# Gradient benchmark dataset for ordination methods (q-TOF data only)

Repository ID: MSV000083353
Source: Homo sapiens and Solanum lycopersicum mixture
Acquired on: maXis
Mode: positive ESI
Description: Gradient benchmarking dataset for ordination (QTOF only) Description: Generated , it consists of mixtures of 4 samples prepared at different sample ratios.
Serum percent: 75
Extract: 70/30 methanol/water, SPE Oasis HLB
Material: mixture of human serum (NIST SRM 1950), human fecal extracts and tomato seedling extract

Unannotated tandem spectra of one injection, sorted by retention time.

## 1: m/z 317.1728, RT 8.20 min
110.973 911
128.982 999
146.996 401
161.010 524
177.006 588
185.047 593
213.129 377
220.867 377
227.091 514
237.013 426
245.099 563
246.117 392
279.122 710

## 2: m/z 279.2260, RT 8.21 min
77.039 82
79.051 149
81.067 200
91.056 161
93.067 51
95.083 999
96.086 88
105.070 263
107.063 56
107.083 307
109.100 899
119.084 141
120.088 96
121.098 454
123.079 54
123.117 207
131.084 123
133.100 63
135.115 191
137.132 125
145.098 218
147.116 64
148.120 71
156.889 66
159.116 63
161.132 162
192.915 66
223.171 55

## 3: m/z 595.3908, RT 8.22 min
317.178 999
318.182 220
319.183 22
335.189 565
336.193 125
337.194 12
358.205 26

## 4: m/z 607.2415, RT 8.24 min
210.032 157
223.019 134
223.091 133
241.054 159
255.060 139
278.083 141
281.095 160
317.113 138
317.182 210
319.196 134
323.972 146
330.126 259
331.136 233
332.142 495
333.146 144
335.186 154
345.230 174
445.212 147
447.217 165
448.215 149
474.196 215
475.213 342
491.201 169
519.236 875
547.238 632
548.240 392
579.259 999
580.255 450

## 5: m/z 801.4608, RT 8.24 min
184.071 401
204.019 295
289.163 202
317.180 287
333.214 551
407.198 259
491.263 999
519.254 305
520.272 365
552.292 261

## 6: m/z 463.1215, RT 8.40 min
145.100 30
149.040 27
167.054 69
207.034 209
208.029 76
223.063 588
224.061 91
225.042 999
226.042 246
227.019 87
227.044 93
228.032 46
266.996 88
268.000 28
281.052 229
282.052 100
283.032 75
285.009 192
286.010 45
287.006 25
299.062 928
300.062 430
301.066 125
303.016 50
314.757 24
341.015 29
355.063 69
359.029 36

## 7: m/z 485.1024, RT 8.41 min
161.103 283
165.049 335
202.891 266
205.014 456
220.903 322
223.064 546
224.069 377
225.044 501
226.043 280
227.045 283
228.229 266
283.052 270
299.060 429
301.058 999
302.063 280

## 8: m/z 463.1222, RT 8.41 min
149.044 46
167.053 90
207.031 147
208.037 23
209.014 19
223.064 525
224.064 111
225.042 999
226.043 198
227.023 127
228.040 19
267.002 61
268.989 17
281.051 207
282.049 41
283.027 59
285.010 132
286.008 19
287.013 16
297.084 16
299.062 886
300.063 265
301.061 118
303.019 23
355.073 46
356.074 16
357.066 21
359.032 20

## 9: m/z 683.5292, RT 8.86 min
193.078 23
207.142 20
313.278 20
351.187 18
353.106 17
353.212 24
353.266 999
354.267 138
355.193 21
355.243 18
355.277 24
387.234 20
508.504 156
509.520 90
510.515 30
573.484 71

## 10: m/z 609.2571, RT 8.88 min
97.064 213
184.076 245
281.136 193
331.211 418
483.366 223
485.229 358
486.212 255
503.240 553
515.246 338
521.250 200
531.238 776
532.254 373
533.250 361
549.250 306
550.261 579
551.272 200
559.228 849
563.265 238
577.238 356
591.258 999
592.263 579
594.275 203
607.336 195

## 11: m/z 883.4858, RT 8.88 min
137.132 279
353.260 308
627.260 999
659.372 351
722.466 304

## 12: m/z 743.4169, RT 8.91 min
91.036 175
99.080 86
119.084 111
184.074 165
243.081 136
264.963 99
335.252 225
437.200 88
465.211 655
466.218 140
519.295 999
520.299 296

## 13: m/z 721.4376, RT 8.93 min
91.050 46
93.069 54
95.084 61
105.067 108
107.086 51
109.061 46
119.083 130
121.100 155
129.072 51
133.100 68
135.115 103
147.114 203
159.116 90
161.131 135
171.116 272
189.123 80
207.137 348
244.210 46
261.223 105
262.226 71
281.174 480
282.176 185
335.195 60
335.258 999
336.263 284
541.386 631
542.386 180
543.396 55

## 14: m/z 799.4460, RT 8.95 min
184.071 256
217.114 173
243.087 152
293.058 158
331.186 285
341.127 215
491.262 999
492.262 423
549.259 370
550.281 165
564.290 217
641.316 146
743.464 161

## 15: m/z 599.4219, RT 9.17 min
133.099 28
143.087 33
145.099 31
151.075 36
159.119 28
163.110 29
165.091 77
171.118 36
173.134 29
183.119 32
185.130 29
193.105 26
195.117 25
197.131 52
221.153 98
229.154 24
233.152 51
234.154 26
255.171 25
303.192 35
319.196 260
320.199 26
337.203 999
338.206 179
339.207 49
352.236 29
355.214 47
360.220 25

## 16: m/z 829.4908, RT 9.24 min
107.080 65
121.096 53
184.069 103
279.084 52
313.273 64
333.200 83
413.192 51
519.298 174
543.116 55
551.280 84
566.542 83
567.184 53
567.545 87
602.767 52
663.366 68
827.544 60
829.503 999

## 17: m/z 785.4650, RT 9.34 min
119.082 15
124.998 15
159.098 20
184.072 999
185.077 59
230.047 14
239.250 16
243.091 21
253.104 15
275.208 16
307.226 17
491.208 16
491.259 97
492.276 29
519.298 15
535.289 30
609.446 18

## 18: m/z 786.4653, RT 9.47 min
109.066 22
121.102 26
123.114 21
149.132 19
184.073 999
185.076 41
261.220 17
275.201 39
307.230 30
317.198 36
335.253 97
491.262 203
492.266 39
529.374 19
535.287 83
537.286 24
555.388 19
563.260 21
569.418 15
623.030 15

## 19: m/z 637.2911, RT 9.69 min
83.048 52
147.116 220
197.131 51
239.042 65
295.111 45
337.022 809
338.031 107
339.026 45
351.160 53
351.220 59
393.031 71
393.086 492
394.090 217
413.058 70
469.117 82
493.260 48
525.053 44
525.181 409
526.185 144
527.189 51
537.250 54
552.267 217
553.285 53
581.017 48
581.242 999
582.247 459
583.242 71

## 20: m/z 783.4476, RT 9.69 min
82.946 15
86.096 33
124.998 31
146.979 33
184.073 999
185.078 56
310.135 15
313.284 15
315.197 20
424.207 20
491.257 84
492.278 20
507.244 31
508.254 15
519.287 57
533.271 42
575.498 23
597.485 25
598.490 15

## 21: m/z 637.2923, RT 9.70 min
147.118 139
148.114 29
159.122 16
189.158 35
227.048 16
239.046 93
283.104 17
295.015 18
295.106 23
337.023 580
338.026 59
351.161 17
393.085 574
394.085 107
395.085 18
411.092 18
449.146 29
469.119 127
470.120 19
525.180 547
526.184 179
537.244 19
551.267 22
552.270 89
553.275 17
581.243 999
582.245 423
583.243 44

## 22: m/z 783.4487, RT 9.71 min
86.096 15
145.051 15
146.979 24
184.072 999
185.067 21
229.158 19
241.138 15
308.225 18
315.192 52
335.258 15
491.265 90
492.268 21
507.252 70
508.266 24
519.295 69
533.269 44
534.279 22
567.309 15
575.515 26
597.460 18

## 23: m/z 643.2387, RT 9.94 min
142.999 500
143.043 538
195.119 493
197.073 685
209.067 608
211.070 615
236.105 550
307.152 999
337.166 653
341.157 640
582.368 564
641.366 640

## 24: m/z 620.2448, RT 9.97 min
204.972 29
269.935 39
287.946 27
289.943 49
290.925 27
291.940 42
311.945 31
329.957 33
331.954 99
333.950 40
351.959 55
353.957 38
373.965 32
393.970 204
413.977 118
415.972 118
455.987 175
457.983 47
475.993 216
477.990 373
478.988 39
533.253 40
540.007 999
541.009 100
558.017 307
561.248 159
562.252 62
593.272 67

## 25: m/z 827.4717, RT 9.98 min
163.013 198
184.074 344
331.178 257
335.264 249
519.291 999
520.302 254
549.266 308
551.281 252
566.554 470
567.557 223
648.467 223

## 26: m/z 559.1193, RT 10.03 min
165.051 213
193.078 190
223.063 918
224.059 391
225.042 999
226.044 264
227.041 479
284.970 190
285.006 273
287.009 231
300.054 264
301.064 190
302.073 180
356.066 192
357.074 340
358.068 224

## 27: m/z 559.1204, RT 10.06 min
167.052 245
223.062 623
224.063 613
225.044 838
226.043 541
227.038 871
228.044 171
281.055 204
283.036 227
284.953 173
285.008 516
286.013 400
287.005 919
288.005 237
299.067 600
300.060 431
301.058 999
302.059 305
305.013 349
355.062 293
356.070 604
357.067 952
358.062 320
359.027 268
359.064 539
361.023 215
373.104 194
557.437 182

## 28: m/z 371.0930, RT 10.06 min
147.068 48
153.022 26
167.056 177
169.034 121
223.059 39
225.043 107
250.961 34
266.012 33
266.999 422
267.998 119
268.933 25
268.979 412
269.979 98
270.970 40
281.051 118
281.970 25
283.031 131
284.038 63
285.009 999
286.008 204
287.005 152
299.060 425
300.062 95
301.057 67
302.065 37
303.017 130
304.020 69
355.072 37

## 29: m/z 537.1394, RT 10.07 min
167.052 135
207.031 81
208.033 43
223.063 609
224.062 122
225.042 877
226.042 175
227.040 84
256.259 64
266.998 257
268.000 73
268.978 82
281.050 191
283.030 85
285.010 999
286.005 240
287.006 182
297.078 45
299.060 662
300.062 214
301.056 137
303.022 115
355.071 955
356.070 340
357.066 112
359.033 77
371.102 69
373.081 64

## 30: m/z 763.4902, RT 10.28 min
93.069 23
109.101 18
117.067 21
121.097 23
124.997 22
147.117 26
149.132 26
172.120 24
177.130 25
184.073 999
185.076 185
186.072 85
188.156 19
249.107 19
259.214 33
277.214 20
307.226 150
308.232 23
317.209 19
335.183 22
351.251 52
760.583 39

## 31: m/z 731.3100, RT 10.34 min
86.094 69
137.056 59
175.034 51
184.071 999
245.232 39
259.209 41
262.255 69
264.236 42
280.262 84
534.503 45
552.503 55
597.272 41
599.290 50
613.291 48
656.267 65
657.300 51
699.312 170
700.317 50
729.454 88

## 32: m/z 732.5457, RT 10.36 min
121.090 39
169.163 71
184.036 79
184.072 999
185.071 53
191.182 58
245.231 46
250.252 56
262.253 190
263.243 78
264.233 42
268.263 125
272.255 76
280.263 276
281.269 41
298.270 39
502.334 49
512.269 42
534.504 42
535.486 48
552.491 56
555.300 39
597.278 53
656.254 48
657.291 43
699.298 117
700.298 52

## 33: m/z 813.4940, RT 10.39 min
184.070 999
311.147 94
392.913 91
519.298 520
535.297 115

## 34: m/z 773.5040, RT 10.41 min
107.085 151
119.085 170
121.097 200
133.098 100
135.113 142
145.097 152
147.115 258
159.115 256
161.130 177
171.114 111
173.132 117
175.145 140
185.133 181
241.194 263
243.211 97
259.175 108
259.206 902
260.210 155
261.222 256
315.230 124
333.242 473
334.238 148
335.258 872
336.263 281
519.428 98
611.467 999
612.469 423
613.469 159

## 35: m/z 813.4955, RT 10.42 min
127.035 171
159.065 80
184.072 999
185.075 260
241.067 70
301.220 69
498.248 68
519.239 75
519.295 838
520.300 189
535.290 344
536.296 244

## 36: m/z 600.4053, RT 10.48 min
119.083 115
145.102 98
151.075 98
157.100 186
159.114 112
163.111 153
165.091 499
171.116 144
181.123 195
183.115 98
185.130 147
195.115 88
203.142 332
207.133 128
221.154 999
222.154 209
234.159 189
240.183 114
247.167 127
274.193 134
287.200 128
299.200 104
313.218 151
325.215 113
340.237 389
352.237 189
440.290 130
520.359 95

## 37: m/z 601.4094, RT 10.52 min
119.084 128
121.100 82
133.101 112
135.080 75
145.100 148
147.079 120
151.074 110
157.101 123
159.116 111
163.110 139
165.090 624
171.115 83
181.121 137
183.115 93
185.132 76
197.133 75
203.142 341
207.135 85
221.153 999
222.156 165
234.161 91
247.170 133
287.200 158
299.200 92
325.215 114
340.239 215
352.241 96
440.293 150

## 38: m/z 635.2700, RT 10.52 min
179.068 40
322.146 38
448.230 54
473.207 73
487.209 38
547.234 143
547.274 112
561.249 37
575.156 42
575.263 999
576.263 251
577.231 45
577.273 85
603.265 40
607.291 161
608.285 50
622.016 51

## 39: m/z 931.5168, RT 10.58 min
653.311 999
654.326 307
681.345 509
769.487 247
769.531 211

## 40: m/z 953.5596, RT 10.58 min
221.116 605
307.225 552
333.243 500
659.356 689
697.345 999

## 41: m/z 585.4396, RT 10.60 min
107.084 376
109.100 673
119.083 564
121.099 579
123.117 366
133.100 721
135.116 999
145.100 462
147.119 716
149.134 408
159.118 585
161.130 614
163.145 435
173.132 606
175.147 484
185.133 390
187.148 505
189.162 386
199.149 377
215.180 569
217.195 426
233.189 566
259.206 627
307.226 613
335.261 785
493.408 610
558.020 603
567.438 556

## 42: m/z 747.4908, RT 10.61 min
105.069 103
107.085 177
122.100 92
131.089 126
135.114 135
145.096 105
147.112 160
161.132 105
171.110 119
173.132 95
179.108 134
184.071 123
189.160 88
197.078 98
215.180 146
231.178 130
233.186 88
235.208 94
241.200 153
243.214 153
261.224 239
307.227 999
308.232 104
309.239 107
335.257 607
360.211 89
567.433 91
585.452 125

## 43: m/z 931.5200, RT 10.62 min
145.053 52
261.217 70
307.225 104
335.263 67
336.274 70
347.096 70
365.106 83
385.180 59
405.143 87
459.261 49
491.266 51
653.314 999
654.318 469
655.323 87
656.320 66
681.346 401
682.347 189
769.488 239
770.486 188

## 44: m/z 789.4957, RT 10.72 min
109.032 11
109.062 14
119.081 16
124.999 32
135.119 21
137.097 13
145.100 27
175.146 14
184.072 999
185.077 89
186.078 18
201.162 15
219.173 125
220.177 17
261.218 13
275.203 54
276.210 13
335.255 122
336.257 19
337.260 14
349.238 31
350.230 11
609.456 36
610.444 35
786.148 18
786.595 20
787.143 24
787.615 17

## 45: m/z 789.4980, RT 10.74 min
105.068 27
119.073 21
119.083 25
121.096 21
131.086 26
133.099 80
147.115 30
173.133 22
177.129 20
184.073 999
185.075 79
186.074 28
201.160 20
219.174 539
220.176 82
257.188 31
261.218 28
275.201 168
276.201 36
335.257 416
336.262 53
349.237 82
609.453 190
610.457 60
611.455 29
786.145 35
786.615 29
787.146 46

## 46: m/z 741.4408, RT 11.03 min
105.070 35
123.040 57
125.092 41
129.072 56
184.072 55
203.053 41
204.091 41
241.205 39
297.245 35
307.229 154
308.226 40
323.157 46
335.154 52
339.139 37
364.158 35
469.281 45
470.289 51
491.260 999
492.205 36
492.267 248
493.263 59
566.531 37
585.410 36
613.426 44
629.441 71
630.434 62

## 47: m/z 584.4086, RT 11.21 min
133.098 154
135.117 105
145.098 374
157.103 249
158.108 187
159.116 103
165.088 165
169.072 103
185.132 124
187.152 96
193.097 137
197.131 248
203.142 143
208.151 103
209.128 152
221.152 285
222.157 110
237.164 100
253.156 95
279.172 108
287.199 147
299.139 999
300.141 177
352.241 273
475.988 154
491.343 111
504.360 221
558.018 196

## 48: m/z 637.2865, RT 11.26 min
407.227 31
421.235 34
422.249 43
459.219 40
473.234 114
485.242 36
486.198 37
487.249 43
499.211 45
503.244 55
515.240 49
517.216 32
531.227 63
549.285 114
559.175 35
559.269 999
560.272 407
561.283 128
577.273 74
578.289 47
587.268 259
588.267 115
591.261 55
605.276 55
619.230 51
619.291 520
620.297 260
621.289 56

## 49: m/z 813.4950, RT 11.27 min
167.051 55
184.072 999
185.074 133
333.240 68
519.293 303
520.316 71
535.292 324

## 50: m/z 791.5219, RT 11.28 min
86.095 90
107.084 75
129.067 61
131.081 91
133.102 86
147.116 104
161.132 131
162.134 57
173.141 65
179.137 95
184.071 904
185.074 318
186.075 86
203.127 76
206.167 69
225.170 58
259.206 186
275.240 69
277.217 306
278.212 69
333.246 107
335.191 83
335.255 999
336.261 207
351.254 252
611.466 210
612.477 157
788.483 73

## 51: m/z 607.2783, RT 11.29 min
111.046 60
123.042 59
125.000 55
209.081 56
215.133 58
334.243 66
459.217 87
460.223 229
461.228 182
487.255 58
491.199 58
505.214 57
505.245 70
547.273 999
548.270 446
549.273 83
576.269 70
578.257 72
579.307 75
605.377 61
